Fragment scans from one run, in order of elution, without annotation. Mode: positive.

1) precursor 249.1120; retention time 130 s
63.9976=11
128.0616=7
129.0698=23
131.0854=34
141.0695=7
143.0850=7
145.0644=7
157.0647=16
159.0802=77
161.0961=22
170.0723=8
171.0800=18
175.0751=6
187.0752=50
188.0797=6
189.0907=31
199.0751=10
204.0779=29
205.0839=7
216.0778=10
231.1013=23
249.1118=100

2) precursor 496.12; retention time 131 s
85.0287=3
157.0497=3
167.0337=100
168.0371=14
177.0182=2
181.0492=17
182.0529=2
205.0493=2
209.0442=4
219.0644=2
221.0440=2
233.0446=2
247.0598=3
275.0548=3
293.0649=2

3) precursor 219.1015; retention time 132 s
129.0696=14
131.0853=28
134.9557=7
141.0697=17
150.9509=8
152.9659=3
157.0098=2
157.0644=21
158.0719=7
159.0802=29
161.0954=5
169.0646=11
174.0673=44
175.0743=13
186.0671=12
189.0907=100
190.0946=9
191.1057=6
192.9614=13
201.0909=36
202.0932=4
219.1011=45

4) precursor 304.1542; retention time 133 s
201.0781=4
202.0858=5
204.1015=3
206.0806=4
220.0963=1
226.1221=1
232.0964=67
233.0998=7
239.0934=2
246.1113=1
254.1169=12
255.1223=1
256.0963=4
271.1196=7
272.1230=1
286.1431=100
287.1463=14
304.1537=38

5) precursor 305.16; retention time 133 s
114.0913=3
201.0782=5
202.0850=6
204.1017=5
206.0806=5
217.0733=2
220.0961=2
226.1220=2
232.0963=71
233.0997=22
239.0936=3
254.1167=14
255.1214=6
256.0963=6
257.0986=2
271.1196=9
272.1226=3
286.1431=100
287.1465=41
288.1495=3
305.1572=16

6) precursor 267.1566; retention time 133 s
73.0472=6
78.9423=1
89.9563=1
91.0576=12
105.0337=12
166.0443=2
208.0908=4
219.8761=2
220.8840=3
238.9454=1
239.1458=6
249.1455=6
267.1564=100

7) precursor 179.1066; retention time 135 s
61.0112=4
91.0546=5
93.0702=11
105.0701=9
107.0858=30
109.1013=3
119.0858=5
121.0648=5
133.1012=52
134.1043=3
134.9561=14
135.1167=3
137.0597=3
150.9510=13
151.1115=3
152.9665=6
155.9742=3
157.0108=5
161.0959=25
168.9618=3
174.9846=8
179.1065=100

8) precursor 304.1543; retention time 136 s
69.0703=1
75.9538=1
114.0914=19
201.0781=5
202.0855=6
204.1021=2
206.0807=3
208.8840=2
226.8937=4
232.0966=60
233.1001=5
239.0919=1
254.1180=10
256.0966=2
271.1199=8
286.1436=100
287.1454=9
287.1667=6
304.1540=32

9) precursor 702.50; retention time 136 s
701.4933=100
702.4963=87

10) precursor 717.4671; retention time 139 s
201.2003=1
227.2614=1
439.8819=1
531.1909=1
539.9017=1
717.4670=100

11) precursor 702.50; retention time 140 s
63.7603=3
63.7639=2
702.4963=100

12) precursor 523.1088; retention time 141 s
114.0914=7
153.0181=100
154.0214=5
175.0388=4
191.0338=33
195.0290=13
197.0443=6
205.0493=13
207.0648=5
209.0438=4
219.0642=6
221.0443=4
223.0599=14
233.0443=27
235.0604=5
243.0290=5
247.0600=15
251.0548=26
260.0308=4
275.0549=18
281.0666=4
293.0654=5

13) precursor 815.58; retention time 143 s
64.0421=2
64.0459=4
815.5804=100

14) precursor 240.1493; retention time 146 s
84.9601=7
94.0655=3
119.0606=14
147.0915=87
148.0951=6
158.1541=2
162.9729=4
180.9840=7
195.0915=48
196.0947=5
240.1493=100

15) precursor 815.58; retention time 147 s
63.9761=3
63.9810=5
63.9836=2
86.0548=1
89.0743=1
247.8374=1
639.2540=1
770.6952=1
815.5790=100

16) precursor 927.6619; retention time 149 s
927.6613=100

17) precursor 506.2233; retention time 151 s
57.0342=19
61.0290=8
69.0340=15
73.0289=58
85.0288=29
97.0287=31
107.0493=11
109.0286=3
114.0918=6
115.0391=26
127.0390=10
133.0494=3
135.0804=10
144.0657=7
145.0496=6
162.0758=5
163.0752=87
164.0786=5
167.0704=4
180.0766=3
195.1015=100
196.1052=7

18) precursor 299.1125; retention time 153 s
67.0549=32
71.0496=12
83.0496=30
85.0651=17
95.0494=100
107.0493=13
111.0443=22
113.0598=84
123.0440=30
139.0390=20
141.0545=38
161.0957=12
171.0803=13
189.0910=11
197.0802=13
211.1116=16
213.1268=20
217.0861=16
233.0803=12
235.0955=12
251.0906=17
263.0903=16

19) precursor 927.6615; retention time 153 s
927.6609=100

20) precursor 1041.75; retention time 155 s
1040.7450=83
1041.7474=100

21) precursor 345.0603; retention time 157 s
114.0915=2
229.0493=1
270.0164=1
285.0388=12
286.0447=2
299.0180=1
301.0338=2
302.0409=1
312.0265=3
313.0338=100
314.0386=20
315.0128=12
315.0450=1
316.0172=2
329.0290=5
330.0365=92
331.0399=12
345.0600=76

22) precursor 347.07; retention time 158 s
114.0914=6
230.0522=1
271.0196=1
285.0381=3
286.0421=12
287.0449=4
288.0203=1
300.0203=2
302.0376=3
303.0418=2
313.0324=11
314.0371=100
315.0405=34
316.0160=12
316.0466=3
317.0183=3
330.0344=11
331.0398=93
332.0418=28
333.0447=2
347.0655=23

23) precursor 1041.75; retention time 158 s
345.0614=1
1041.7474=100

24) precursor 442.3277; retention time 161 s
69.0702=2
96.0810=4
113.1074=3
114.0913=100
115.0753=3
115.0947=4
132.1018=5
197.1643=3
209.1645=5
226.1914=2
227.1749=9
228.1589=32
229.1626=3
245.1854=10
246.1879=1
322.2495=2
340.2582=5
341.2421=11
342.2455=1
358.2693=5

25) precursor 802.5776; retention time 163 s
114.0913=1
125.0714=1
164.9441=1
176.1634=1
209.1651=1
469.2387=1
482.4136=1
802.5758=100

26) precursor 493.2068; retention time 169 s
93.1089=10
99.9559=8
102.9472=8
114.0912=100
167.0693=16
174.9281=11
175.0752=45
320.2126=11
343.9089=11
367.0910=12

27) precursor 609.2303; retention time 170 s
89.0602=4
114.0912=35
193.9399=4
227.1738=5
315.7003=4
363.1191=4
379.1137=7
381.1297=5
382.1371=17
383.1433=7
394.1382=19
397.1253=29
412.1479=100
413.1519=20
428.5152=4
609.2288=9

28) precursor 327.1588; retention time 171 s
81.0700=2
89.0599=2
103.0538=2
105.0698=2
107.0489=2
109.0644=2
114.0911=3
121.0647=7
123.0800=2
131.0487=23
133.0643=39
135.0800=9
137.0593=100
138.0626=7
145.0642=9
151.0754=15
157.0644=2
163.0748=70
164.0779=3
175.0749=3
263.1055=2
295.1318=2

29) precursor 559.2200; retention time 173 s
90.9691=5
114.0913=100
137.0596=7
155.0314=8
209.1639=11
226.1896=8
228.1591=12
305.0515=5
319.2556=6
341.2423=6
367.1472=9
559.2147=9

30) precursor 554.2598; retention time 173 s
53.0318=2
56.9538=3
73.0289=3
85.0285=3
114.0913=26
131.0489=3
133.0647=19
137.0593=100
138.0631=4
145.0647=3
145.9353=2
151.0749=11
152.9123=3
163.0750=57
175.0749=3
187.0741=3
203.1063=5
209.1646=3
228.1577=5
541.9156=3

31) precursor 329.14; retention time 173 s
131.0486=10
132.0526=10
133.0649=21
134.0679=13
135.0798=5
136.0835=4
137.0595=42
138.0626=33
145.0644=5
151.0750=15
163.0746=23
164.0785=30
165.0543=25
181.0489=6
252.1140=13
270.0876=18
283.0957=100
283.1318=63
284.1003=16
284.1353=5
301.1432=5
311.1270=6

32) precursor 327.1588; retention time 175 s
79.0545=3
89.0602=4
103.0545=4
105.0698=3
109.0646=4
110.0469=3
114.0909=3
121.0647=4
131.0489=21
133.0645=44
135.0800=7
137.0593=100
138.0628=3
145.0643=7
151.0750=19
160.9245=3
162.0323=3
163.0750=79
164.0787=4
189.0910=4
221.1113=3
305.3220=3

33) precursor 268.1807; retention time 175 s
74.0968=100
75.1000=3
91.0576=2
175.1226=12
195.0911=46
196.0942=5
268.1797=15

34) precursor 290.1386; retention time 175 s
164.0697=5
206.0809=7
218.0806=64
219.0839=5
230.0814=3
230.1166=1
231.1026=4
249.1117=5
254.1171=5
257.1039=3
272.1273=100
273.1310=11
290.1379=35

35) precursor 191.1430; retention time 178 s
61.0111=9
71.0496=22
95.0492=11
95.0854=11
105.0701=18
105.9633=11
107.0857=49
109.0647=16
109.1012=76
119.0854=10
121.0652=10
121.1011=39
123.0804=16
131.0854=34
133.1010=30
135.0802=56
145.1010=13
147.1165=23
149.0958=14
149.1322=14
173.1320=50
191.1426=100

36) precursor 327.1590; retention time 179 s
89.0597=2
103.0542=5
105.0698=6
109.0648=2
114.0911=2
121.0647=10
131.0490=25
133.0646=46
134.0679=2
135.0805=13
137.0593=100
138.0627=3
143.0488=2
145.0645=11
147.0799=2
151.0749=18
163.0749=70
164.0772=4
203.1065=2
235.1123=4
263.1067=3
295.1288=2

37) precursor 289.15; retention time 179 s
92.0495=3
94.0654=12
195.0913=100
196.0948=24
197.0980=1
218.0813=1
272.1272=3
289.1522=22

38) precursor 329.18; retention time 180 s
107.0500=2
131.0499=2
132.0516=2
133.0643=4
134.0682=2
137.0595=10
138.0633=4
163.0749=8
164.0794=2
201.0906=2
205.0486=3
225.0906=7
243.1009=100
244.1039=8
308.0253=2
311.1636=3

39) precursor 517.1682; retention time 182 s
78.0796=8
114.0913=100
184.0005=9
228.1572=15
258.8764=9
274.2285=10
331.8847=9
411.9842=9

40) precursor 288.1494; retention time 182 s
55.0548=1
81.0703=1
94.0653=10
159.0798=1
195.0914=100
196.0943=9
201.0906=4
275.8601=1
288.1488=69

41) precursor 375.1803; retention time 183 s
114.0913=17
137.0596=15
143.0852=10
147.0798=10
151.0747=6
161.0593=100
161.0956=22
162.0623=8
163.0751=9
166.0619=6
167.0698=7
171.0806=10
176.0832=8
181.0851=17
189.0908=54
190.0939=5
192.0775=12
193.0853=9
195.1015=13
207.1012=10
208.1091=11
209.1155=7

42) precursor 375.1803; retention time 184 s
137.0596=9
143.0853=10
147.0801=7
154.0626=3
161.0593=100
161.0957=27
162.0628=15
163.0750=9
166.0624=7
167.0696=8
171.0797=10
176.0827=10
181.0855=19
189.0905=50
190.0940=11
192.0780=11
193.0845=9
195.1012=14
196.1052=3
207.1009=15
208.1081=16
209.1166=8

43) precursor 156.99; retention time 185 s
53.9396=6
61.0112=1
63.9993=3
72.9375=4
74.9379=18
78.9973=10
88.9524=1
90.9478=1
92.9482=6
97.0077=29
106.9919=63
110.0713=5
113.9636=4
114.9646=3
115.9639=60
125.0023=100
126.9551=6
133.9497=4
133.9743=15
142.0773=1
144.9656=3
151.9603=2

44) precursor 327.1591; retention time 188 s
63.9685=17
67.0547=6
95.0857=7
103.0541=8
109.0647=2
121.0645=7
131.0488=23
133.0645=43
134.0676=2
135.0803=10
137.0594=100
138.0633=5
145.0644=9
151.0748=16
163.0749=61
171.0807=2
175.0751=5
177.0904=3
189.0912=3
235.1115=3
245.0959=2
263.1069=5

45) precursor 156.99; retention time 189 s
53.9397=5
61.0111=1
64.0005=4
72.9375=4
73.9380=2
74.9379=20
78.9973=10
90.9481=2
92.9482=7
97.0077=30
105.9551=2
106.9920=65
110.0712=4
113.9635=3
114.9654=3
115.9640=72
125.0023=100
126.9552=7
133.9498=4
133.9743=16
144.9653=3
151.9603=2

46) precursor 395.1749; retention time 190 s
57.0704=2
85.0648=1
96.0810=2
98.0965=100
99.0999=5
114.0910=3
182.1534=19
183.1567=1
214.0266=1
311.1164=53
312.1188=6

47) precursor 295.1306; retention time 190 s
95.0851=6
109.1015=6
138.0111=6
163.0760=10
234.9873=10
253.8800=9
271.7523=6
295.1291=100

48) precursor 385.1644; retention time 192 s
55.0548=1
65.9599=4
95.0856=1
114.0911=2
295.0954=6
297.1118=2
307.0954=2
309.1131=2
310.1192=100
311.1228=15
339.1202=7
354.1454=30
355.1490=5

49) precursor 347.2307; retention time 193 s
73.9143=2
114.0913=9
180.8903=2
245.0804=2
334.7457=2
347.2297=100

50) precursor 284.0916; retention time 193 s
147.1168=1
269.0676=100
270.0709=11
284.0910=85

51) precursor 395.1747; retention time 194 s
57.0704=2
85.0650=2
96.0811=3
98.0966=100
99.0998=4
182.1535=16
183.1568=1
214.0279=1
293.1060=1
294.0892=2
311.1165=53
312.1191=6
329.1970=2
395.1733=2

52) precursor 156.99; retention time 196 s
53.9397=5
72.9376=4
73.9381=1
74.9380=19
78.9974=11
90.9480=1
92.9483=6
97.0078=29
106.9920=68
110.0712=4
113.9637=3
114.9646=4
115.9640=65
125.0024=100
126.9553=7
131.9738=2
133.9499=3
133.9743=15
144.9656=3
148.0182=2
151.9597=2

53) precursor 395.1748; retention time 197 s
57.0704=2
85.0650=2
96.0809=2
98.0966=100
99.0997=4
182.1535=16
214.0278=1
294.0896=2
311.1165=54
312.1194=7
395.1742=2

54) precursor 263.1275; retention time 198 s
58.8973=2
75.9732=2
134.1060=2
143.0850=34
163.0374=2
171.0800=48
172.0841=4
175.0751=100
176.0786=11
177.0910=11
177.2035=2
192.9120=3
203.1062=22

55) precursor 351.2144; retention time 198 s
96.0810=4
114.0914=20
217.1199=20
319.1877=35
351.2132=100

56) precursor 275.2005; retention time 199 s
55.0548=32
67.0546=26
69.0701=12
79.0544=18
81.0702=35
91.0545=38
93.0701=31
95.0856=32
105.0701=66
107.0855=37
109.1009=12
117.0697=11
119.0855=62
121.1012=20
131.0851=23
133.1010=89
145.1010=36
147.1164=73
149.0959=19
159.1165=22
226.8924=12
275.1993=100

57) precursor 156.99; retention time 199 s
53.9397=6
55.0548=2
69.0704=2
72.9376=4
73.9380=2
74.9379=23
78.9973=11
83.0858=5
92.9483=9
97.0078=28
106.9920=64
110.0714=5
111.0806=2
113.9635=3
114.9666=3
115.9640=73
125.0024=100
126.9553=7
133.9499=4
133.9744=16
144.9659=3
151.9602=2

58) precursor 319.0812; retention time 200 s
75.9285=3
76.0066=3
77.0370=3
121.0284=38
171.0435=7
173.0591=6
203.0698=100
204.0730=6
214.1586=3
216.0415=27
217.1852=3
217.9762=3
225.9748=3
231.0645=72
232.0695=4
266.1213=3
277.0704=49
300.8855=3

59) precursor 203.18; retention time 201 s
55.0548=2
67.0547=3
69.0704=9
81.0702=12
84.9601=19
93.0700=7
95.0858=32
102.9703=2
105.0700=36
107.0856=20
109.1011=24
119.0855=36
121.1011=14
123.1166=6
133.1012=28
145.1005=3
147.1165=100
148.1199=9
161.1324=21
162.9730=6
175.1476=2
203.1791=97

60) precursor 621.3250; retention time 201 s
63.9619=6
63.9656=3
114.0912=1
201.0361=2
333.0786=100
334.0833=8
335.0947=23
336.0968=1
621.3226=19

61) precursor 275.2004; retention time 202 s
55.0547=17
67.0548=35
69.0704=26
79.0545=28
81.0703=39
83.0858=20
91.0544=46
93.0702=46
95.0859=26
105.0700=77
107.0857=39
109.1012=18
119.0855=84
121.1012=24
131.0852=27
133.1010=100
145.1011=36
147.1165=69
159.1166=28
161.1324=17
163.1115=15
275.1998=97

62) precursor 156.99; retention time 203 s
53.9397=4
72.9376=4
73.9380=2
74.9380=21
78.9974=11
88.9527=1
90.9479=1
92.9483=8
97.0078=28
106.9921=59
110.0713=5
113.9638=3
114.9661=3
115.9641=74
116.9717=1
125.0024=100
126.9553=6
133.9501=3
133.9744=18
144.9658=3
148.0182=1
151.9604=2

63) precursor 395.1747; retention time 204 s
57.0704=1
64.9356=4
96.0808=3
98.0966=100
99.1001=3
182.1535=16
294.0912=1
311.1165=52
312.1190=6
329.1949=1
395.1701=2

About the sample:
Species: Euphorbiaceae
Mass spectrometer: Q-Exactive Plus
Preparation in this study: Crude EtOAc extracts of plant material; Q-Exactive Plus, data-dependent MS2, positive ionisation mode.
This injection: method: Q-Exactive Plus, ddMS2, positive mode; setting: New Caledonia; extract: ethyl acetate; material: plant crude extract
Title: New Caledonian Euphorbiaceae part1
Repository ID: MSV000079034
